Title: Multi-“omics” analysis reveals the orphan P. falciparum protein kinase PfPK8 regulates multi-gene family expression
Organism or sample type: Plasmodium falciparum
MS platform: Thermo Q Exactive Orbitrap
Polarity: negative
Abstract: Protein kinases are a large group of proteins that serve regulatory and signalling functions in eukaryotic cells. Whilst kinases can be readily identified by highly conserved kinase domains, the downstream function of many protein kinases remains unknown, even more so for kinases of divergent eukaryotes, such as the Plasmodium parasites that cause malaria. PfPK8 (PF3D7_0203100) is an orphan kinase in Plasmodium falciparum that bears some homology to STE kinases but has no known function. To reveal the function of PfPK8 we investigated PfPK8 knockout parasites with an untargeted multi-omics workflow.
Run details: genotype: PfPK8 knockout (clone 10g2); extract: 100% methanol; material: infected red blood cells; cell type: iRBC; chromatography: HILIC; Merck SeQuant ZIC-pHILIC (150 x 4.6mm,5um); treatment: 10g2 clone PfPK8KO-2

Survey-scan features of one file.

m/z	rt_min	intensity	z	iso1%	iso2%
245.043	12.42	3.6e6	1	5	2
302.136	12.46	6.0e5	1	13	-
116.072	12.47	3.4e6	1	6	-
217.048	12.47	1.1e6	-	-	-
253.086	12.47	6.3e5	-	-	-
96.970	12.49	1.8e7	-	-	-
98.967	12.49	7.3e6	-	-	-
94.925	12.49	5.8e5	-	-	-
232.094	12.50	9.1e5	1	8	-
96.976	12.53	5.5e5	-	-	-
197.808	12.55	3.2e6	-	-	-
195.811	12.55	2.4e6	-	-	-
92.928	12.55	9.1e5	-	-	-
94.925	12.55	6.8e5	-	-	-
145.062	12.55	5.6e5	-	-	-
229.083	12.57	5.1e5	-	-	-
98.967	12.58	7.9e6	-	-	-
330.061	12.60	1.4e6	1	12	-
197.808	12.61	3.8e6	-	-	-
195.811	12.61	2.8e6	-	-	-
199.805	12.61	1.8e6	-	-	-
346.056	12.63	7.6e5	-	-	-
112.977	12.66	6.1e5	-	-	-
321.049	12.68	4.0e6	1	12	3
94.925	12.68	6.5e5	-	-	-
197.808	12.71	1.3e6	-	-	-
114.056	12.71	9.4e5	1	7	-
112.986	12.74	2.6e7	1	2	-
197.808	12.77	1.1e6	-	-	-
195.811	12.77	8.6e5	-	-	-
325.115	12.80	6.7e6	1	16	2
275.089	12.80	8.9e5	-	-	-
385.234	12.80	7.4e5	-	-	-
487.306	12.82	4.0e6	1	27	-
713.474	12.82	3.4e6	1	42	41
376.136	12.82	2.6e6	1	18	3
174.986	12.82	8.7e5	-	-	-
245.078	12.82	7.8e5	1	16	-
489.303	12.88	1.5e6	1	26	-
180.067	12.93	4.9e6	1	13	1
175.072	12.96	8.8e5	1	7	-
202.049	12.96	5.8e5	1	14	-
96.970	13.06	7.1e5	-	-	-
228.099	13.09	2.2e6	1	10	-
166.054	13.16	8.0e5	-	-	-
451.329	13.27	1.2e6	-	-	-
225.161	13.27	7.1e5	-	-	-
677.497	13.27	6.3e5	1	41	10
514.326	13.32	6.5e5	-	-	-
513.329	13.32	5.4e5	-	-	-
739.498	13.32	5.0e5	-	-	-
231.099	13.37	1.8e6	1	11	-
245.078	13.53	5.3e5	1	12	3
346.056	13.55	1.8e7	1	12	2
693.119	13.55	1.6e6	1	27	7
368.038	13.55	9.8e5	-	-	-
653.140	13.55	7.8e5	1	28	-
383.114	13.61	2.2e6	1	18	6
275.089	13.66	1.8e6	1	11	2
195.051	13.74	8.9e6	1	7	2
246.062	13.74	3.0e6	1	10	2
244.167	13.76	1.2e6	1	12	-
231.062	13.82	1.2e6	-	-	-
181.072	13.84	5.4e5	1	8	-
249.055	13.88	1.0e6	1	10	5
261.073	13.92	1.0e7	1	10	2
301.053	13.98	1.5e6	1	11	-
993.657	13.98	5.1e5	2	86	-
540.053	14.00	6.2e6	1	20	5
150.023	14.01	1.6e6	-	-	-
662.102	14.03	2.7e7	1	26	6
306.029	14.03	7.7e5	-	-	-
969.186	14.04	2.8e6	1	44	15
306.114	14.04	1.3e6	1	12	-
488.236	14.07	7.9e5	1	30	-
306.076	14.09	1.0e8	1	12	4
272.089	14.09	2.0e6	1	12	-
152.535	14.10	4.1e6	2	10	-
613.160	14.14	4.6e6	1	27	14
306.029	14.18	6.5e5	-	-	-
471.105	14.23	2.3e6	1	18	-
412.031	14.23	1.1e6	1	13	-
89.024	14.23	1.1e6	1	4	-
328.059	14.23	8.2e5	1	14	-
459.257	14.23	6.1e5	-	-	-
382.100	14.24	1.2e6	1	17	3
291.049	14.24	8.5e5	1	8	-
778.189	14.24	5.8e5	1	28	11
651.168	14.26	5.0e5	1	22	-
215.033	14.29	1.1e6	1	6	33
89.024	14.29	9.6e5	-	-	-
165.019	14.31	1.3e6	1	9	-
298.114	14.31	5.1e5	1	13	-
130.051	14.32	1.9e6	1	6	-
326.109	14.34	2.4e6	1	12	3
618.158	14.34	5.9e5	1	28	7
118.051	14.39	2.0e6	1	6	-
318.096	14.39	9.4e5	1	10	-
203.067	14.42	1.0e6	1	10	-
185.057	14.42	5.9e5	1	5	-
168.028	14.42	5.9e5	-	-	-
102.056	14.43	1.7e6	-	-	-
403.149	14.43	1.0e6	1	16	-
293.099	14.43	8.3e5	-	-	-
824.551	14.43	6.8e5	-	-	-
232.046	14.43	5.9e5	1	6	-
146.046	14.45	1.1e8	1	6	1
128.035	14.45	5.6e6	1	6	-
315.082	14.45	3.0e6	1	10	2
598.382	14.47	9.8e5	1	37	10
423.030	14.47	6.2e5	-	-	-
304.115	14.50	1.4e6	1	13	-
247.094	14.53	5.5e6	1	11	2
146.034	14.54	1.4e6	-	-	-
373.209	14.54	5.5e5	1	20	-
300.120	14.57	7.4e5	-	-	-
306.050	14.61	8.1e5	-	-	-
273.038	14.61	6.3e5	1	9	-
215.033	14.62	6.3e5	1	9	32
584.366	14.65	7.7e5	1	33	9
161.046	14.65	6.7e5	1	7	-
193.065	14.65	5.4e5	-	-	-
312.094	14.67	1.4e6	1	12	-
113.024	14.67	8.2e5	1	7	-
351.070	14.67	7.9e5	1	11	-
417.163	14.67	7.1e5	1	24	-
132.022	14.69	1.2e6	1	6	-
96.969	14.69	1.2e6	-	-	-
287.050	14.69	1.0e6	1	9	-
88.040	14.69	9.0e5	1	5	-
171.006	14.70	7.6e6	1	5	1
154.062	14.70	4.3e6	1	8	-
304.044	14.70	2.0e6	1	9	-
132.020	14.70	1.4e6	1	5	-
132.039	14.70	1.2e6	1	4	51
132.044	14.70	6.4e5	-	-	-
179.056	14.72	2.7e6	1	7	-
89.024	14.72	1.1e6	-	-	-
101.024	14.72	7.3e5	-	-	-
119.035	14.72	5.7e5	-	-	-
132.030	14.73	6.8e7	1	5	1
115.004	14.73	7.7e5	-	-	-
606.074	14.76	3.2e6	1	23	6
315.096	14.76	1.6e6	1	10	-
96.969	14.79	6.8e6	-	-	-
302.534	14.81	5.3e5	2	25	-
117.019	14.83	6.0e6	1	5	1
426.022	14.83	1.8e6	1	12	-
244.059	14.84	1.8e7	1	7	2
182.059	14.84	7.8e6	1	6	-
228.064	14.84	1.6e6	1	6	-
122.985	14.84	7.8e5	-	-	-
152.012	14.84	5.8e5	-	-	-
280.036	14.84	5.3e5	-	-	-
323.029	14.86	9.5e6	1	10	3
298.070	14.86	2.5e6	1	12	-
427.125	14.86	8.7e5	1	14	-
147.030	14.87	6.9e5	1	7	4
243.099	14.89	2.9e6	1	14	3
325.125	14.92	5.1e5	-	-	-
328.128	14.94	2.8e6	1	11	2
128.035	14.95	7.2e5	1	7	-
145.062	14.97	3.8e7	1	6	1
261.038	14.97	1.1e7	1	8	2
259.022	14.97	5.4e5	1	8	-
127.051	14.98	1.3e6	1	5	-
291.131	14.98	1.1e6	1	13	-
145.050	15.00	6.6e5	1	4	-
145.073	15.00	5.2e5	1	6	-
168.043	15.02	1.3e6	1	4	-
290.044	15.06	8.5e5	1	12	-
168.991	15.06	7.3e5	1	3	-
334.033	15.08	1.6e6	1	13	3
189.052	15.10	1.1e6	-	-	-
211.001	15.10	9.4e5	1	6	-
429.058	15.11	4.1e6	1	15	3
171.041	15.11	2.0e6	1	7	2
276.988	15.13	4.8e6	1	6	2
101.024	15.13	1.9e6	1	5	-
229.083	15.16	1.8e7	1	10	1
145.014	15.16	1.5e7	1	6	1
113.036	15.16	5.1e5	1	7	-
131.046	15.18	7.9e6	1	4	1
347.040	15.18	4.5e6	1	12	2
487.100	15.18	1.7e6	1	16	-
428.026	15.18	5.2e5	1	17	4
483.184	15.24	2.7e6	1	21	5
203.067	15.26	1.4e6	1	8	-
242.151	15.30	1.5e6	1	12	-
229.012	15.32	2.8e6	1	5	2
514.325	15.37	9.4e5	1	27	6
487.306	15.37	5.3e5	1	28	33
219.062	15.44	7.4e5	1	7	-
246.073	15.44	5.5e5	1	9	-
216.928	15.46	5.1e5	-	-	-
326.989	15.47	1.3e6	1	7	3
314.906	15.47	6.1e5	-	-	-
96.969	15.49	2.4e7	-	-	-
412.883	15.49	9.5e5	-	-	-
610.799	15.54	7.7e5	-	-	-
512.823	15.55	1.5e6	1	6	8
214.049	15.55	8.9e5	1	5	-
96.977	15.57	1.1e6	-	-	-
194.931	15.57	6.8e5	-	-	-
96.976	15.58	1.9e6	-	-	-
194.965	15.58	1.3e6	-	-	-
96.964	15.58	1.2e6	-	-	-
414.846	15.60	1.1e6	1	9	-
96.969	15.62	6.7e7	1	0	1
194.946	15.62	5.9e7	1	0	2
292.923	15.62	3.1e7	-	-	-
176.936	15.62	2.2e7	1	0	2
488.877	15.62	4.1e6	-	-	-
317.058	15.62	3.5e6	1	10	4
322.045	15.62	1.2e6	1	11	-
415.035	15.62	1.1e6	1	11	4
684.831	15.62	1.1e6	-	-	-
294.928	15.62	7.2e5	-	-	-
158.025	15.62	6.9e5	2	16	-
782.808	15.62	5.9e5	-	-	-
133.014	15.63	2.1e7	1	4	1
390.900	15.63	9.1e6	1	0	3
586.854	15.63	2.2e6	-	-	-
115.004	15.63	1.5e6	1	5	-
230.991	15.63	7.4e5	-	-	-
158.925	15.63	6.3e5	-	-	-
96.962	15.65	1.4e6	-	-	-
194.928	15.65	8.7e5	-	-	-
104.035	15.66	8.4e5	-	-	-
629.896	15.71	9.3e5	-	-	-
727.874	15.71	8.0e5	-	-	-
259.022	15.71	6.2e5	-	-	-
531.919	15.73	1.3e6	1	4	6
433.942	15.73	8.6e5	-	-	-
770.916	15.76	8.7e5	-	-	-
140.012	15.78	1.5e7	1	2	1
237.989	15.78	4.5e6	1	3	2
335.966	15.79	9.8e5	1	3	3
672.939	15.79	9.4e5	1	7	5
813.958	15.79	6.3e5	1	11	6
715.981	15.79	5.4e5	-	-	-
574.962	15.79	5.3e5	-	-	-
281.031	15.81	8.1e5	1	5	-
346.126	15.87	5.0e5	1	15	-
565.048	15.99	6.8e6	1	18	5
289.033	15.99	1.4e6	1	8	2
387.010	15.99	8.2e5	1	8	4
445.053	16.12	5.6e6	1	15	3
402.995	16.12	8.4e5	1	11	3
184.002	16.14	1.4e6	1	3	1
239.017	16.15	1.2e6	1	8	11
387.117	16.26	2.1e6	1	14	3
189.052	16.27	1.9e6	1	7	2
260.125	16.34	1.0e6	1	12	-
175.036	16.36	2.8e6	1	7	2
132.030	16.36	1.1e6	1	4	-
362.051	16.42	2.3e6	1	13	2
742.069	16.49	9.6e5	1	28	-
372.141	16.56	1.4e6	1	16	3
259.022	16.58	2.5e6	1	7	2
357.000	16.58	6.8e5	1	7	-
184.986	16.63	1.2e6	1	4	2
241.012	16.70	8.9e5	1	7	2
96.960	16.72	5.0e5	-	-	-
202.120	16.73	5.0e5	1	9	-
425.081	16.80	2.0e6	1	17	10
338.067	16.80	9.1e5	1	13	4
96.960	16.94	2.0e6	-	-	-
261.073	16.94	8.5e5	1	11	2
179.056	16.96	1.9e6	1	7	1
259.022	16.97	2.4e6	1	8	2
549.297	16.97	1.2e6	1	29	8
356.989	16.99	8.2e5	1	8	5
775.466	16.99	5.4e5	1	45	-
96.960	17.02	2.4e6	-	-	-
247.057	17.02	2.0e6	1	9	2
709.115	17.14	1.1e6	1	27	18
611.145	17.16	4.7e6	1	26	13
305.069	17.16	5.0e5	2	29	-
96.969	17.26	1.6e6	-	-	-
194.937	17.43	6.2e5	-	-	-
96.960	17.45	6.8e6	1	0	5
216.909	17.49	2.1e6	-	-	-
194.928	17.53	1.2e7	-	-	-
96.960	17.53	7.9e6	-	-	-
196.923	17.55	1.1e6	-	-	-
118.942	17.60	5.0e5	-	-	-
191.020	17.71	8.7e6	1	7	2
354.061	17.73	1.3e6	1	12	5
96.969	17.76	1.3e6	-	-	-
422.088	18.11	5.9e5	1	16	5
96.969	18.21	1.1e6	-	-	-
96.960	18.35	1.0e6	-	-	-
96.969	18.49	1.1e6	-	-	-
96.969	18.55	1.0e6	-	-	-
96.969	18.88	9.4e5	-	-	-
96.969	18.94	9.8e5	-	-	-
96.960	18.94	8.0e5	-	-	-
96.960	19.35	7.1e5	-	-	-
514.326	19.63	5.9e5	1	26	-
451.329	19.65	1.2e6	1	27	5
513.329	19.65	6.0e5	-	-	-
96.969	19.75	7.9e5	-	-	-
96.960	20.04	6.0e5	-	-	-
96.969	20.31	7.2e5	-	-	-
96.960	20.31	5.9e5	-	-	-
96.969	20.55	6.9e5	-	-	-
96.960	20.55	5.5e5	-	-	-
96.969	20.74	6.8e5	-	-	-
96.960	20.93	5.5e5	-	-	-
96.969	20.98	6.5e5	-	-	-
96.960	21.01	5.2e5	-	-	-
307.151	21.12	7.0e5	-	-	-
96.969	21.36	6.1e5	-	-	-
96.969	21.50	5.3e5	-	-	-
96.960	21.60	5.0e5	-	-	-
96.969	21.77	5.3e5	-	-	-
96.969	22.29	5.1e5	-	-	-
96.969	22.67	5.1e5	-	-	-
145.098	22.69	2.9e6	1	7	-
173.104	23.66	8.9e6	1	6	-
131.083	23.66	6.6e5	1	6	3
195.086	23.66	5.2e5	1	7	-
347.216	23.68	6.0e5	1	16	-
122.957	26.13	6.9e5	-	-	-
100.978	26.13	6.0e5	-	-	-
100.985	26.17	3.3e7	1	1	1
272.922	26.17	3.7e6	1	2	-
190.955	26.17	2.7e6	-	-	-
150.962	26.17	2.4e6	-	-	-
168.973	26.17	1.5e6	-	-	-
348.387	26.17	1.2e6	-	-	-
228.956	26.17	1.1e6	-	-	-
336.900	26.17	9.0e5	-	-	-
188.957	26.17	8.6e5	-	-	-
389.876	26.17	7.5e5	-	-	-
122.976	26.17	7.0e5	-	-	-
123.971	26.17	6.1e5	-	-	-
442.864	26.17	5.3e5	-	-	-
362.891	26.17	5.1e5	-	-	-
440.860	26.19	1.1e7	-	-	-
140.978	26.19	8.5e6	1	1	-
824.725	26.19	5.6e6	1	13	-
484.850	26.19	2.6e6	-	-	-
718.761	26.19	2.4e6	1	13	-
579.811	26.19	1.8e6	1	11	-
256.927	26.19	1.2e6	-	-	-
613.799	26.19	9.3e5	1	35	-
188.953	26.19	7.7e5	-	-	-
791.740	26.19	7.4e5	-	-	-
590.815	26.19	6.5e5	-	-	-
526.829	26.19	6.2e5	-	-	-
167.961	26.19	5.5e5	-	-	-
897.709	26.19	5.0e5	-	-	-
400.868	26.21	3.7e7	-	-	-
314.900	26.21	1.8e6	-	-	-
665.779	26.21	1.6e6	1	12	-
685.776	26.21	1.4e6	1	18	-
738.758	26.21	1.0e6	-	-	-
96.988	26.21	1.0e6	-	-	-
908.706	26.21	8.7e5	-	-	-
1036.654	26.21	7.2e5	1	15	-
683.440	26.21	5.6e5	-	-	-
303.908	26.21	5.1e5	-	-	-
334.896	26.23	2.9e7	1	4	-
162.960	26.23	1.7e7	-	-	-
347.886	26.23	1.5e7	-	-	-
268.924	26.23	4.9e6	-	-	-
930.690	26.23	2.7e6	1	12	-
295.907	26.23	1.4e6	-	-	-
1014.671	26.23	9.2e5	-	-	-
802.740	26.23	6.0e5	-	-	-
844.725	26.23	5.9e5	-	-	-
612.796	26.24	8.7e6	-	-	-
312.914	26.24	6.9e6	-	-	-
546.825	26.24	3.2e6	1	8	8
368.384	26.24	1.1e6	2	56	-
453.850	26.24	8.6e5	-	-	-
654.788	26.24	7.5e5	-	-	-
246.942	26.24	7.3e5	-	-	-
188.925	26.24	6.7e5	-	-	-
367.882	26.26	1.2e7	1	5	-
506.832	26.26	8.4e6	1	7	5
401.871	26.26	2.1e6	1	36	-
559.814	26.26	1.9e6	1	6	-
401.370	26.26	1.5e6	-	-	-
632.794	26.26	1.2e6	-	-	-
771.743	26.26	8.6e5	-	-	-
100.979	26.26	7.6e5	-	-	-
441.864	26.26	6.7e5	-	-	-
400.812	26.26	5.5e5	-	-	-
188.939	26.27	5.6e7	1	3	1
228.932	26.27	4.6e7	1	3	2
122.968	26.27	3.7e7	-	-	-
294.904	26.27	3.4e7	-	-	-
166.957	26.27	1.9e7	-	-	-
144.975	26.27	1.5e7	-	-	-
206.950	26.27	1.4e7	1	3	2
184.968	26.27	1.3e7	-	-	-
378.886	26.27	2.1e6	-	-	-
